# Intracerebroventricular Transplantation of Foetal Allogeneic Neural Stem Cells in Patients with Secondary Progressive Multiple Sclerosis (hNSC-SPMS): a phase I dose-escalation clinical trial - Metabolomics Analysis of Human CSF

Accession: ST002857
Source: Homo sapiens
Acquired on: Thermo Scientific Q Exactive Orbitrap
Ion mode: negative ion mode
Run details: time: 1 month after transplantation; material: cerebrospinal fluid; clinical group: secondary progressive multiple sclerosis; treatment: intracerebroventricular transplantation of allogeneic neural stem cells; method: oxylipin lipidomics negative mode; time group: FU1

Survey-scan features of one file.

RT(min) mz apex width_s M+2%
1.85 186.078 6.3e4 22 -
1.85 210.078 2.6e4 14 -
1.86 191.947 4.9e4 135 -
1.86 226.007 3.1e4 3 -
1.86 121.059 2.8e4 53 -
1.86 214.073 2.6e4 19 -
1.86 232.988 2.6e4 19 -
1.86 165.055 2.5e4 6 -
1.86 200.082 2.3e4 27 -
1.86 216.114 1.9e4 8 -
1.87 225.007 2.3e5 4 -
1.87 219.125 3.7e4 62 -
1.87 183.067 3.4e4 41 -
1.87 249.136 3.2e4 63 -
1.87 160.087 2.4e4 24 -
1.87 169.050 2.3e4 59 -
1.87 122.024 2.0e4 15 -
1.87 176.082 1.1e5 65 -
1.87 105.045 7.9e4 71 -
1.87 230.104 3.8e4 28 -
1.87 232.120 3.3e4 29 -
1.87 209.079 2.4e4 5 -
1.87 250.120 2.0e4 3 -
1.88 171.067 1.2e5 29 -
1.88 205.109 1.1e5 62 -
1.88 215.093 7.1e4 83 -
1.88 185.082 5.5e4 60 -
1.88 261.136 4.4e4 76 -
1.88 192.114 4.3e4 65 -
1.88 231.125 4.3e4 47 -
1.88 244.120 3.9e4 24 -
1.88 158.071 3.7e4 35 -
1.88 256.120 2.9e4 42 -
1.88 196.971 2.9e4 15 -
1.88 212.094 2.6e4 18 -
1.88 275.151 2.6e4 64 -
1.88 207.125 2.4e4 54 -
1.88 107.060 1.9e4 8 -
1.88 307.947 1.8e4 4 -
1.89 217.109 1.1e5 62 -
1.89 203.093 1.0e5 66 -
1.89 146.071 8.9e4 68 -
1.89 168.113 5.3e4 63 -
1.89 204.114 5.3e4 63 -
1.89 134.071 4.8e4 67 -
1.89 258.136 2.6e4 18 -
1.89 170.072 2.1e4 8 -
1.89 257.914 2.0e4 2 -
1.89 103.014 2.0e4 7 -
1.89 159.067 1.3e5 32 -
1.89 194.973 5.0e4 62 -
1.89 246.136 2.1e4 3 -
1.89 165.085 2.0e4 2 -
1.90 191.093 1.1e5 63 -
1.90 190.098 9.6e4 64 -
1.90 198.078 3.9e4 29 -
1.90 236.093 2.8e4 5 -
1.90 122.071 2.8e4 60 -
1.90 154.927 1.9e4 13 -
1.91 125.071 2.2e5 65 -
1.91 143.045 9.3e4 75 -
1.91 118.050 5.1e4 67 -
1.91 176.092 5.1e4 19 -
1.91 179.093 4.0e4 64 -
1.91 140.058 2.9e4 64 -
1.91 237.136 2.2e4 10 -
1.91 745.139 1.8e4 4 -
1.91 127.087 2.1e5 65 -
1.91 114.933 9.5e4 138 -
1.91 118.926 8.5e4 66 -
1.91 132.922 7.1e4 75 -
1.91 154.098 4.2e4 67 -
1.91 152.082 3.9e4 65 -
1.91 263.152 2.5e4 18 -
1.91 250.156 2.2e4 8 -
1.91 115.029 2.1e4 19 -
1.92 236.140 5.0e4 65 -
1.92 323.885 2.5e4 105 -
1.92 175.861 2.4e4 35 -
1.93 156.958 2.1e4 16 -
1.93 136.931 2.1e4 25 -
1.93 137.891 1.9e4 21 -
1.93 134.046 3.5e4 124 -
1.93 175.087 2.5e4 59 -
1.93 197.082 2.5e4 37 -
1.94 157.086 1.6e5 8 -
1.94 243.018 7.8e4 3 -
1.94 209.129 3.0e4 26 -
1.95 225.074 2.9e4 5 -
1.95 152.967 2.6e4 3 -
1.95 257.914 2.0e4 7 -
1.95 224.140 1.8e4 5 -
1.96 118.931 2.7e4 68 -
1.97 335.916 2.2e4 17 -
1.97 174.863 2.7e4 46 -
1.99 131.035 6.3e4 4 -
1.99 144.922 4.9e4 78 -
1.99 114.074 2.1e4 33 -
1.99 174.886 2.0e4 35 -
2.02 155.107 3.9e4 9 -
2.03 147.957 3.8e4 114 -
2.03 345.156 3.0e4 5 -
2.03 136.909 1.8e4 7 -
2.03 224.093 2.6e4 19 -
2.05 273.098 4.1e4 24 -
2.05 141.055 2.2e4 80 -
2.05 333.963 2.2e4 20 -
2.05 104.953 1.9e4 11 -
2.05 127.039 3.5e4 92 -
2.05 187.941 2.5e4 92 -
2.05 288.089 2.5e4 2 -
2.06 135.029 2.6e4 32 -
2.06 230.956 1.9e4 10 -
2.07 243.087 1.9e4 17 -
2.07 297.134 5.2e4 7 -
2.07 199.043 4.2e4 3 -
2.08 343.140 4.6e4 5 -
2.09 271.119 3.4e4 32 -
2.10 118.926 7.1e4 2 -
2.10 290.940 1.8e4 13 -
2.10 255.087 2.5e4 17 -
2.11 173.081 7.6e4 66 -
2.11 573.109 3.5e4 88 -
2.11 200.949 1.9e4 13 -
2.12 249.978 9.5e4 9 -
2.12 125.060 2.0e4 22 -
2.12 269.103 2.0e4 9 -
2.12 552.149 1.9e4 73 -
2.12 234.911 1.9e4 11 -
2.13 197.118 2.2e4 58 -
2.14 215.009 5.1e4 23 -
2.14 283.119 2.2e4 22 -
2.15 121.028 1.0e5 151 -
2.15 307.984 9.4e4 6 -
2.15 165.019 4.9e4 36 -
2.15 289.906 3.4e4 5 -
2.15 311.960 3.1e4 5 -
2.15 403.938 1.8e4 3 -
2.16 220.976 9.7e4 4 -
2.16 143.070 8.4e4 149 -
2.16 243.124 8.0e4 12 -
2.16 118.926 7.4e4 6 -
2.16 254.937 5.8e4 4 -
2.16 281.968 5.2e4 7 -
2.16 309.932 3.4e4 3 -
2.16 595.121 2.9e4 136 -
2.16 229.011 2.7e4 4 -
2.16 279.031 2.5e4 4 -
2.16 441.959 2.1e4 2 -
2.16 381.026 2.0e4 4 -
2.16 181.086 1.8e4 9 -
2.16 264.966 2.8e5 4 -
2.16 255.011 2.4e5 4 -
2.16 211.046 2.1e5 3 -
2.16 307.948 1.2e5 4 -
2.16 431.961 1.2e5 4 -
2.16 382.005 9.5e4 3 -
2.16 310.931 8.8e4 4 -
2.16 451.988 7.8e4 3 -
2.16 253.015 7.3e4 4 -
2.16 267.964 7.1e4 3 -
2.16 247.963 7.1e4 5 -
2.16 227.092 6.9e4 13 -
2.16 227.016 5.9e4 4 -
2.16 223.974 5.7e4 4 -
2.16 375.053 5.5e4 3 -
2.16 304.933 5.4e4 4 -
2.16 355.047 5.4e4 3 -
2.16 308.930 5.3e4 4 -
2.16 307.932 5.1e4 3 -
2.16 278.994 5.0e4 4 -
2.16 407.984 3.6e4 4 -
2.16 169.086 3.2e4 54 -
2.16 511.116 3.2e4 140 -
2.16 307.968 3.0e4 6 -
2.16 312.934 2.6e4 4 -
2.16 421.974 2.5e4 2 -
2.16 499.950 2.2e4 4 -
2.16 305.969 2.2e4 3 -
2.16 272.974 2.0e4 4 -
2.16 143.034 1.8e4 84 -
2.16 357.156 1.8e4 12 -
2.17 281.010 1.4e5 4 -
2.17 389.077 1.2e5 149 -
2.17 419.978 4.3e4 4 -
2.17 225.113 3.5e4 22 -
2.17 183.102 3.3e4 35 -
2.17 306.931 3.0e4 3 -
2.17 285.135 2.8e4 30 -
2.17 326.926 2.7e4 5 -
2.17 256.933 2.2e4 3 -
2.17 256.010 2.1e4 3 -
2.17 324.925 2.0e4 3 -
2.17 269.151 1.9e4 85 -
2.18 265.965 3.5e4 4 -
2.18 445.172 2.4e4 2 -
2.18 291.903 2.0e4 4 -
2.18 299.935 1.1e5 6 -
2.18 241.108 4.8e4 37 -
2.18 301.932 4.7e4 5 -
